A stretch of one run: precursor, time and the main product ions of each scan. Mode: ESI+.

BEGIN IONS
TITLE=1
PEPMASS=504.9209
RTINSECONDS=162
104.0530 29
110.0720 14
150.0564 100
151.0595 14
183.1487 20
195.1144 14
196.0874 14
208.1077 16
227.1254 18
233.1299 13
235.1142 33
236.1182 13
244.1260 17
249.1218 39
260.1406 12
266.1157 19
267.1230 13
268.1635 13
269.1051 40
278.1443 41
296.1610 22
363.1642 26
369.1785 12
374.1631 14
395.2313 13
397.1660 40
398.1651 14
476.2644 14
END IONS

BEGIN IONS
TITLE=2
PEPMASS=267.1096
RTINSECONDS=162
265.1666 15
267.1092 100
END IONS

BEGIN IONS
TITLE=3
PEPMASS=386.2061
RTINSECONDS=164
96.0792 23
106.0442 17
119.0430 12
136.0758 10
147.0975 11
197.1255 7
218.0559 8
220.0750 6
226.1185 10
229.1548 8
231.1165 9
231.1735 6
233.1288 8
243.1160 8
243.1472 35
244.1636 8
274.1033 8
279.1394 7
289.1024 9
289.1540 11
290.1609 8
325.2248 7
345.0625 6
347.0611 6
357.2107 8
381.1501 8
384.1518 8
386.2030 100
END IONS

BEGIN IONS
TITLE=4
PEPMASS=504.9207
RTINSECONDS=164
120.0785 17
126.0659 20
150.0566 100
166.1219 19
171.1124 29
178.0608 17
181.0918 18
201.1226 16
207.0933 16
227.1215 17
235.1154 44
236.1123 18
249.1261 69
252.0787 17
263.1364 27
266.1300 52
269.1094 59
278.1498 49
279.1516 42
298.1701 21
300.1547 18
302.1664 21
339.2114 19
363.1747 19
380.1389 21
395.2377 16
397.1653 64
465.2284 17
END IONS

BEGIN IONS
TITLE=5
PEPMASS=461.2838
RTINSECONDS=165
110.0675 26
136.0727 13
150.0596 13
178.1399 15
183.1450 11
197.1267 57
207.1220 16
213.1236 11
223.1528 48
230.1610 11
235.1177 34
249.0997 28
249.1242 16
251.1226 11
251.1508 26
263.1353 53
264.1412 24
278.1522 29
296.1617 13
330.1911 12
332.1729 12
360.1885 77
361.1767 11
363.1924 16
364.1780 12
433.2939 15
459.2603 95
461.2873 100
END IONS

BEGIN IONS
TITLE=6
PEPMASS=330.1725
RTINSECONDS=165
143.1201 24
148.0578 22
161.0763 16
169.0984 25
171.1101 23
200.1333 15
207.0860 15
217.1334 54
217.1707 13
218.1371 20
219.0998 19
223.1410 20
225.1032 19
227.1030 37
240.1604 15
245.0837 18
245.1166 100
246.1258 34
268.1564 36
269.1649 13
270.2780 14
279.1172 19
284.0751 16
298.1262 14
298.1538 13
303.1465 14
310.2158 17
319.0979 22
END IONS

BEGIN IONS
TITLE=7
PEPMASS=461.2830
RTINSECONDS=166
104.0528 11
110.0653 15
126.0531 9
150.0574 43
151.0620 8
155.0849 11
169.1352 13
178.1340 16
197.1266 41
198.1261 9
207.1172 10
223.1538 46
229.1487 16
230.1494 10
235.1131 17
248.1125 9
249.0934 13
251.1504 62
252.1451 14
263.1359 42
264.1428 13
266.1241 12
360.1913 62
361.1891 14
363.1740 7
377.2032 8
459.2559 100
461.2812 37
END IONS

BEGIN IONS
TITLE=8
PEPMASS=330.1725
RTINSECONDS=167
86.0621 30
116.0615 34
120.0644 22
120.0819 26
148.0580 67
171.1180 29
211.1411 14
218.1404 14
226.1902 13
233.1219 18
237.0598 15
239.1670 14
240.0694 17
245.1135 100
283.0667 25
301.0864 29
316.1600 12
319.0961 32
330.1769 13
END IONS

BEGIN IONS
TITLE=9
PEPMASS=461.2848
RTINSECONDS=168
104.0521 6
110.0709 18
150.0604 17
169.1339 23
178.1331 11
181.0959 7
197.1263 49
198.1351 9
199.1012 6
223.1328 10
223.1562 32
226.1068 6
229.1509 56
230.1564 6
235.1217 6
251.1462 52
252.1543 7
263.1370 71
264.1383 13
266.1254 9
302.1548 8
360.1889 61
361.1942 23
363.1813 7
391.1731 6
433.2921 7
459.2583 100
461.2791 54
END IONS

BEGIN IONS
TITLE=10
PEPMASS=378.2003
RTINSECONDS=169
118.0875 19
120.0685 14
130.0905 13
132.1006 12
139.0825 12
173.1316 11
183.1460 19
203.0670 25
204.0688 14
209.0419 11
212.1019 41
213.1034 10
229.1091 17
229.1514 100
230.1580 22
238.1129 11
245.1128 15
263.1376 10
266.1449 15
270.1427 12
279.1242 11
280.1670 14
300.1938 10
309.1516 11
317.0461 11
321.1411 10
338.0323 11
376.2201 14
END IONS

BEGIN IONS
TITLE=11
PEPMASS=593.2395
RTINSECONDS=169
205.0629 5
215.1355 4
217.1182 6
230.1105 7
235.0766 4
263.1319 15
264.1472 7
265.1427 4
283.0670 5
310.7285 7
322.0602 4
334.1458 4
346.0633 4
348.9628 4
350.1309 8
380.1823 5
403.1587 8
413.2476 5
418.1689 5
452.2382 4
452.3227 4
462.2480 6
466.2287 11
483.2798 4
581.0018 4
586.1448 5
590.3151 7
593.2372 100
END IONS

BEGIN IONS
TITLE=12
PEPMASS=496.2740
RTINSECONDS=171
98.0590 17
116.0663 15
183.1466 21
195.0999 15
203.0682 14
207.1013 17
225.1175 16
230.1602 14
244.1400 20
245.1230 26
248.0437 12
250.1124 14
252.1366 18
260.0798 18
263.1320 14
266.1151 55
267.1171 12
328.2222 21
330.1534 13
345.1079 14
351.0788 15
351.1513 17
351.1995 100
379.1949 47
413.2177 12
434.2107 14
494.2721 14
496.2788 55
END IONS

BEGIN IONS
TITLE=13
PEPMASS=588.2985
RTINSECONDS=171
98.9212 18
117.0695 17
122.0697 26
166.0852 23
169.1343 50
183.1452 60
185.1640 15
197.1225 56
198.1347 17
200.1389 22
203.1347 19
211.1423 39
217.0640 17
230.1132 15
243.1084 25
244.1254 16
255.0357 16
263.0966 16
263.1450 90
264.1456 16
314.1698 16
326.2006 100
394.1967 18
397.2177 16
446.2585 16
473.2806 24
534.2086 21
588.2920 62
END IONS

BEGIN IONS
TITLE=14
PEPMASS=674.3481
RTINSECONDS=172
98.0626 11
195.1087 8
203.1109 12
214.1198 9
216.1068 10
217.1306 13
226.1121 8
227.1180 10
239.0766 11
244.1366 18
245.1277 13
259.0885 9
269.1700 8
307.6720 8
314.1672 12
316.1713 15
341.1803 22
393.1718 10
411.2039 12
412.2403 8
443.2621 9
527.2805 22
528.2863 18
569.2370 9
604.2988 8
630.2726 9
671.2557 9
674.3467 100
END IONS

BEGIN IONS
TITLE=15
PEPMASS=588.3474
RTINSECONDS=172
106.0516 8
116.0630 7
136.0750 7
183.1477 34
184.1452 9
199.1907 7
211.1427 43
213.1175 7
214.1607 9
218.1250 11
229.1527 13
235.1539 16
251.1451 7
259.0854 7
263.1474 57
280.1138 12
306.1156 10
313.1100 8
335.0645 7
378.1795 9
408.1478 7
434.1553 8
440.4544 10
445.2923 9
473.2860 8
549.7549 9
567.2264 7
588.3482 100
END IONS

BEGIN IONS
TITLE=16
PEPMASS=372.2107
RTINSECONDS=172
86.0939 37
104.0585 21
117.0629 26
120.0849 30
144.1018 40
157.1093 29
159.1094 24
181.1334 35
186.1307 22
189.1151 26
190.1229 36
213.0829 83
218.1316 27
229.1545 26
230.1128 100
237.1330 30
244.1429 43
256.1168 25
257.1334 25
274.1564 24
282.1888 30
286.1745 59
294.1529 29
301.1336 24
311.1869 23
315.1632 26
322.1487 32
354.1816 42
END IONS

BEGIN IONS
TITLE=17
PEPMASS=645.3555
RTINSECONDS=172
155.0883 22
183.1084 19
199.1067 52
199.1487 22
200.1254 31
200.1527 19
217.1299 46
219.0817 20
223.0680 18
229.0877 29
236.1049 18
245.1026 28
288.2029 24
333.1130 18
334.1273 27
334.1692 17
337.0533 17
340.1366 42
343.2037 33
356.1342 19
360.2005 18
372.2035 23
392.9064 26
425.2143 29
436.2279 21
447.2163 100
448.2161 18
597.2455 18
END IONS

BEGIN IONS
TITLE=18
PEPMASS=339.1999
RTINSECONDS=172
97.0537 9
115.0823 7
116.0700 100
118.0788 15
120.0693 14
132.1033 17
159.1147 12
167.1950 13
193.1088 22
205.1097 19
212.1315 25
217.0886 17
223.1509 16
225.1580 16
229.1196 14
239.1102 43
279.1476 10
323.1674 10
END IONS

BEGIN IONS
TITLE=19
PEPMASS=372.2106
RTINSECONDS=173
137.0256 35
183.1483 28
185.1618 35
186.1408 26
187.0997 37
192.1063 21
196.0984 27
213.0807 27
213.1633 24
215.0766 23
216.1182 28
217.1275 24
219.2148 24
230.1113 100
236.1381 25
244.1310 58
248.1059 17
253.1464 20
275.1396 23
285.1240 21
285.2116 43
302.1412 32
310.2053 19
314.8871 34
326.0059 25
337.2259 37
343.2053 23
365.1917 20
END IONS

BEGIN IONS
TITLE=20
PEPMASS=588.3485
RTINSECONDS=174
122.0729 17
177.0699 11
183.1461 15
184.1465 16
189.1219 11
197.1308 12
199.1025 12
211.1438 37
227.0952 19
229.1538 11
235.1184 13
235.1568 28
253.1460 11
263.1509 55
265.1566 11
292.1687 12
299.1025 11
313.1101 10
326.1959 31
344.1764 15
377.1819 13
405.1580 15
426.1909 12
455.1281 13
473.2979 11
555.2997 13
558.0584 13
588.3450 100
END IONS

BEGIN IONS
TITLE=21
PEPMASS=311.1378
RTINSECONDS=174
113.0376 7
116.0661 6
119.0895 8
120.0829 18
129.1023 6
136.0726 8
137.9603 2
172.1086 7
205.0953 16
206.0601 8
217.0764 10
238.0952 7
238.1196 7
239.0981 3
268.0607 6
269.1159 6
269.9132 4
271.2534 6
283.1405 28
309.1276 8
311.1334 100
END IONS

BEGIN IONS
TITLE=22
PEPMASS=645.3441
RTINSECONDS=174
155.0592 12
155.0794 12
195.0758 12
199.1060 16
207.1039 22
209.0890 15
211.1126 13
211.1426 20
214.1228 27
223.1780 12
226.1102 16
235.1168 13
245.1301 17
264.0972 13
268.1526 13
273.0632 15
336.1724 22
340.1367 28
342.1842 14
343.1968 45
350.1764 21
447.2164 38
448.2079 15
463.2477 13
512.0461 14
576.2860 14
643.3293 23
645.3359 100
END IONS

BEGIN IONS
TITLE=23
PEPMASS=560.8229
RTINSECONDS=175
130.0470 15
136.0765 11
147.0726 70
166.0819 14
188.1053 11
211.1491 12
226.1176 15
229.1508 15
232.1367 13
241.0769 11
243.1058 14
248.1233 56
249.1265 29
269.1085 12
294.1198 14
308.1577 14
313.1221 18
340.1446 15
409.2441 12
425.2513 16
453.2451 19
454.2491 15
538.2725 12
538.3060 21
538.3333 15
549.2513 15
555.3093 100
556.3192 21
END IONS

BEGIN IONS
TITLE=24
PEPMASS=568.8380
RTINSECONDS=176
213.0862 4
226.1176 11
228.1683 6
230.1115 100
231.1141 12
329.1801 5
339.2014 5
468.2443 6
568.8382 6
END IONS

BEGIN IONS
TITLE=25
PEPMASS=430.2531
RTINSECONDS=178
86.0966 45
132.0986 29
155.0334 28
167.1003 25
170.0957 18
181.0816 23
214.1260 23
216.1259 96
217.1332 68
218.1091 34
218.1290 20
239.1373 23
243.1142 24
245.1243 100
248.9843 24
253.1211 22
255.1487 20
261.1160 20
263.1157 30
268.1664 20
294.1402 27
295.1776 24
337.2170 20
356.1968 19
359.1870 21
373.2304 20
405.2128 25
407.2224 19
END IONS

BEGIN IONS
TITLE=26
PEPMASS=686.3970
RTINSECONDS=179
136.0701 4
169.1066 11
183.1468 7
197.0945 5
205.1171 7
211.1406 8
213.1608 6
226.1288 6
229.1478 9
230.1608 8
235.1130 6
244.1181 5
266.1270 6
367.1325 5
384.2146 4
395.2275 6
409.1851 4
413.2304 6
428.2259 8
430.2216 4
526.2575 4
528.2072 4
573.3133 7
574.3401 5
669.3711 9
684.3495 7
684.3869 5
686.3972 100
END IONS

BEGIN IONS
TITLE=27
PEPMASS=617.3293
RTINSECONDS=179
115.0850 7
127.0867 9
155.0802 7
173.1282 13
183.1472 40
201.1226 15
211.1405 22
226.1187 10
244.1287 13
248.1231 9
249.1346 6
252.1383 7
302.1479 13
316.1851 70
317.1938 11
331.1599 6
340.1686 8
341.1769 18
399.2065 12
403.2342 6
405.2008 5
485.3125 5
488.2463 7
512.2905 6
515.2759 11
577.2929 15
615.3290 10
617.3281 100
END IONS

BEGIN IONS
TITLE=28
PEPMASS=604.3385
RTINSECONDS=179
130.0471 4
147.0755 19
173.1274 7
183.1478 5
211.1425 4
226.1153 17
248.1213 27
249.1242 5
340.1585 26
341.1609 4
425.2541 8
453.2435 16
454.2368 4
458.2562 7
540.2719 7
555.3131 100
556.3151 31
557.3249 8
END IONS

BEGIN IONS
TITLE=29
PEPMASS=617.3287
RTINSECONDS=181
126.0494 22
147.0760 43
173.1277 27
174.1337 19
181.0936 20
183.1528 29
201.1219 56
211.1405 36
215.1429 25
226.1133 30
236.1235 19
244.1286 58
245.1270 20
248.1209 52
270.1047 63
302.1849 21
316.1848 58
341.1788 69
447.2333 44
474.2092 22
515.2736 27
515.7678 25
544.2721 23
555.3197 22
577.3022 48
615.3252 28
615.8237 26
617.3275 100
END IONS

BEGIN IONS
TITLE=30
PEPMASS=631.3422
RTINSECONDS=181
87.0611 6
117.0700 5
155.0801 12
183.1483 33
195.1061 7
211.1424 51
212.0969 5
212.1455 8
217.1347 6
229.0963 7
233.1494 9
245.1257 10
256.1392 5
274.1495 7
284.1353 12
293.1969 6
302.1427 13
327.1653 7
330.1643 8
330.2032 57
331.2097 15
371.2084 11
399.2031 9
400.2096 6
431.2233 12
432.2261 8
477.2855 5
631.3415 100
END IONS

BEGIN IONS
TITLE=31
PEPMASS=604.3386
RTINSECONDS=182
147.0742 7
170.0429 4
173.1286 5
183.1486 6
226.1165 21
248.1214 35
249.1215 5
301.1548 5
308.1958 5
340.1590 24
341.1649 6
409.2425 7
425.2461 8
453.2389 9
537.3079 4
555.3114 100
556.3112 31
557.3147 6
END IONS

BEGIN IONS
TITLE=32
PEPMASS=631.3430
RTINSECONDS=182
118.0886 11
128.0901 11
155.0801 23
166.0901 11
183.1510 100
185.1313 10
199.1387 12
209.1315 16
211.1459 16
226.1216 11
229.1258 12
230.1106 16
233.1493 10
246.1261 11
269.1523 13
330.0758 12
330.2054 66
331.2050 20
336.1757 12
344.1828 11
370.2056 14
371.2179 17
377.1245 10
495.7704 10
500.2397 12
503.7437 10
629.3594 13
631.3411 83
END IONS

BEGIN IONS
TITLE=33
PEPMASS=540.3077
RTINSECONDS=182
169.1312 5
183.1134 4
195.1111 7
200.1363 51
201.1438 8
211.1451 7
215.1375 100
216.1444 16
228.1321 41
229.1315 6
230.1155 6
308.2023 10
316.1847 16
317.1964 4
365.2113 4
391.2337 6
409.2462 4
422.2414 5
427.2508 4
537.3005 7
END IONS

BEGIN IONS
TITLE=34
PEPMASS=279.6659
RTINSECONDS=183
97.0626 19
120.0595 21
120.0796 100
166.0859 77
167.0877 51
168.1348 5
169.1282 26
171.1471 77
172.1520 17
175.0727 19
175.0937 6
182.1178 26
195.1107 37
197.1055 28
198.1238 21
199.1158 16
199.1397 65
200.1501 24
213.1127 30
231.1125 16
252.9046 17
257.9826 9
260.1442 7
263.1001 18
263.1206 15
263.1494 15
END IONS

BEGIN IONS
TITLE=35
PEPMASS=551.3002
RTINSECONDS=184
86.0941 4
88.0420 4
96.0792 5
200.1389 46
215.1397 16
216.1215 4
228.1327 23
229.1510 24
230.1440 4
235.1224 5
250.1074 9
303.1540 4
321.9290 5
325.1909 7
326.2036 100
327.2114 12
390.2109 5
404.2317 8
437.7320 8
463.2221 4
467.2252 6
473.2612 5
476.2578 5
518.2715 5
526.9877 4
537.2631 5
542.2499 4
545.9662 6
END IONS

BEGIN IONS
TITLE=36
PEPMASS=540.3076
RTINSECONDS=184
155.1164 7
195.1112 5
200.1377 52
211.1382 6
215.1385 100
216.1386 10
228.1331 46
308.1924 8
316.1853 10
409.2401 5
427.2545 10
END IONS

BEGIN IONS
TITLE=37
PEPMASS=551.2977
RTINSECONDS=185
183.1119 10
200.1374 36
201.1419 4
228.1317 18
229.1516 13
244.1296 7
326.2059 100
327.2073 13
551.2908 6
END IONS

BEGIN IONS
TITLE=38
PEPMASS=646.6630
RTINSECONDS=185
106.0488 20
181.0900 18
198.1193 19
212.1340 19
226.1165 20
234.1042 17
235.1125 30
244.1317 27
266.1192 47
278.1491 23
280.1654 24
296.1550 45
315.1528 26
323.1666 62
331.1576 94
341.1769 24
349.2209 15
354.6685 17
358.1633 17
363.1707 27
363.1927 19
428.1580 21
428.2098 100
429.2179 32
527.2692 20
575.2778 23
628.2947 39
644.0134 19
END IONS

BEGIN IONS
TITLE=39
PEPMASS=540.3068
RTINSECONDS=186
155.1170 7
167.1162 7
169.1311 6
183.1104 14
183.1464 16
195.1116 13
199.1104 6
200.1401 55
201.1216 7
211.1438 11
215.1378 100
216.1417 16
226.1142 6
228.1325 39
229.1351 7
230.1174 7
294.1793 7
308.1974 15
316.1824 26
325.1808 7
326.1978 6
409.2364 6
426.2670 6
426.7505 6
427.2476 36
428.2533 12
453.2421 7
537.3120 13
END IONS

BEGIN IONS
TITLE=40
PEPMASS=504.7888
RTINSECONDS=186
213.0911 5
226.1193 11
230.1124 100
231.1167 11
339.2074 5
END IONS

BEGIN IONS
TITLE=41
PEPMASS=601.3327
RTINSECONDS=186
147.0795 8
155.0751 7
164.0892 6
165.0843 9
173.1301 9
183.1486 30
211.1379 12
216.1364 6
217.1326 6
227.1075 8
245.1270 7
248.1062 9
252.1370 9
277.1604 15
284.1383 8
285.0687 6
300.1497 8
300.1895 61
301.1917 19
339.2046 8
340.1502 6
340.1835 6
371.2021 6
384.2215 6
537.3073 8
555.3105 36
556.3145 6
601.3325 100
END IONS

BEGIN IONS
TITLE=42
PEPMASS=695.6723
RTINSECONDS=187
101.0694 11
195.1077 16
208.1079 10
216.1011 12
217.0840 17
226.1171 22
234.1057 20
235.1200 12
245.1281 15
252.1308 12
257.1057 12
278.1491 29
285.1026 21
296.1615 19
313.1487 16
314.1394 12
323.1631 18
331.1603 52
349.1640 11
363.1725 21
364.1801 13
367.2217 9
377.2125 15
391.1650 10
392.1690 10
413.1531 11
428.2135 100
429.2157 21
END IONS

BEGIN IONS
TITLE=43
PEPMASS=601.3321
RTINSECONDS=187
147.0614 6
155.0807 9
164.0805 8
183.1473 29
203.1334 9
211.1439 25
217.1273 9
229.1488 14
248.1327 8
249.1731 9
257.1286 11
277.1631 25
278.1673 9
284.1339 13
300.1880 58
301.1938 16
302.1422 9
330.2110 8
340.1587 9
370.2167 7
399.1940 16
400.2172 8
425.2488 6
487.3019 6
512.2706 6
555.2983 9
556.3101 15
601.3324 100
END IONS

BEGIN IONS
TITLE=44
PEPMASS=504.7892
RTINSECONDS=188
101.0704 5
126.0912 7
169.1306 5
185.1649 6
194.0824 7
197.1276 5
213.0462 5
213.0764 12
226.1138 12
227.1136 6
230.1110 100
231.1158 18
238.1575 6
245.1147 6
278.1081 5
279.1790 6
304.1462 7
307.1769 10
329.1781 9
330.1738 6
339.2013 6
355.2022 5
439.2104 5
440.2723 9
468.2408 5
469.2408 5
474.2583 5
495.2496 6
END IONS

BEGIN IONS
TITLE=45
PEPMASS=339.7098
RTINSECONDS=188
112.1092 16
116.0768 17
120.9119 8
156.0695 9
173.0683 12
195.0883 14
197.1273 20
201.0629 10
205.0095 11
211.1779 96
212.1806 12
227.0762 10
227.1068 21
228.0953 6
239.1743 95
244.1285 100
245.1205 8
308.2297 10
320.0776 11
336.1180 12
336.2215 49
337.1044 10
337.1573 7
337.2328 21
338.2030 12
END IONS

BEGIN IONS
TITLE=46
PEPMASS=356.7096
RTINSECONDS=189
97.0767 5
98.0980 5
123.0915 5
151.0983 5
152.0883 6
153.1001 5
180.0756 5
181.0972 11
183.1248 19
191.1226 6
195.1191 8
202.1034 6
206.0863 6
217.0857 7
223.1149 14
229.1546 100
230.1536 19
230.1774 6
240.1446 28
241.1456 6
250.1493 5
252.1347 6
320.1705 6
321.1697 6
337.2008 6
338.1526 5
338.2012 9
354.8585 4
END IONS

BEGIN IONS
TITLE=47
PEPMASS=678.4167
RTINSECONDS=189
101.0696 23
110.0732 40
167.1185 22
181.0972 28
205.1159 66
212.1367 31
226.1171 29
240.1743 23
244.1284 100
254.1473 30
266.1234 42
278.1507 38
295.1728 36
300.0962 23
313.1345 24
316.1438 22
323.1707 39
343.1758 22
363.1811 53
367.2306 22
391.1609 24
430.2222 22
440.2504 33
459.2017 24
491.2317 21
500.2367 29
527.2919 44
573.2932 42
END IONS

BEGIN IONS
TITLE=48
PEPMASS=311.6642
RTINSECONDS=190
103.0539 11
115.0839 9
116.0692 100
119.0830 10
120.0815 46
121.0729 7
121.0848 8
126.0619 11
136.0755 21
153.0335 11
177.9664 6
209.1308 8
217.1357 28
218.1336 20
235.1388 17
241.1407 8
245.1252 20
254.0211 5
254.1576 11
261.1100 4
263.1297 21
270.2719 5
END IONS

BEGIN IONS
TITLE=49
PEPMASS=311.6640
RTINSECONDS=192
100.0732 7
116.0695 100
117.0698 12
120.0810 10
148.0781 8
194.1139 6
216.1227 6
217.1268 32
218.1320 7
233.1247 10
235.0958 4
235.1410 45
237.1519 8
245.1240 20
255.1478 4
261.1212 12
262.1264 4
263.0950 5
263.1386 23
280.1076 4
294.1526 8
END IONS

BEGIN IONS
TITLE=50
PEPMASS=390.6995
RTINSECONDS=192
116.0719 23
143.0965 17
143.1208 46
144.1214 23
166.0787 20
171.1086 100
172.1151 15
176.0760 10
194.0982 20
201.1628 27
212.0942 23
227.1456 21
229.1516 30
279.1251 8
279.1756 20
284.1379 30
290.0538 16
325.2330 11
336.1047 17
347.0728 11
354.1342 18
372.1140 28
388.2363 26
389.1957 17
END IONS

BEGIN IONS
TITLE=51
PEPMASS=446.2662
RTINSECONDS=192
94.0715 10
167.1215 10
181.0576 8
198.0845 8
198.1209 14
211.1435 23
213.1619 11
229.1502 64
230.1557 14
234.1549 9
244.1112 7
249.1205 7
282.1468 8
284.1190 7
295.1471 8
299.1001 9
308.1520 10
308.1943 7
312.1647 8
326.2058 100
327.2027 18
338.6800 8
339.1619 7
340.1578 7
341.1562 15
366.1558 7
409.2671 10
438.2403 7
END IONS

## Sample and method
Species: Staphylococcus aureus
Mass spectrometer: maXis
Study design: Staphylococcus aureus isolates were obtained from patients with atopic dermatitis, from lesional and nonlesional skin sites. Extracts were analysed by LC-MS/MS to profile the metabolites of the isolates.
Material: bacterial isolate extract
Extract: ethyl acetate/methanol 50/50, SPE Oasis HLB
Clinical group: atopic dermatitis
Project: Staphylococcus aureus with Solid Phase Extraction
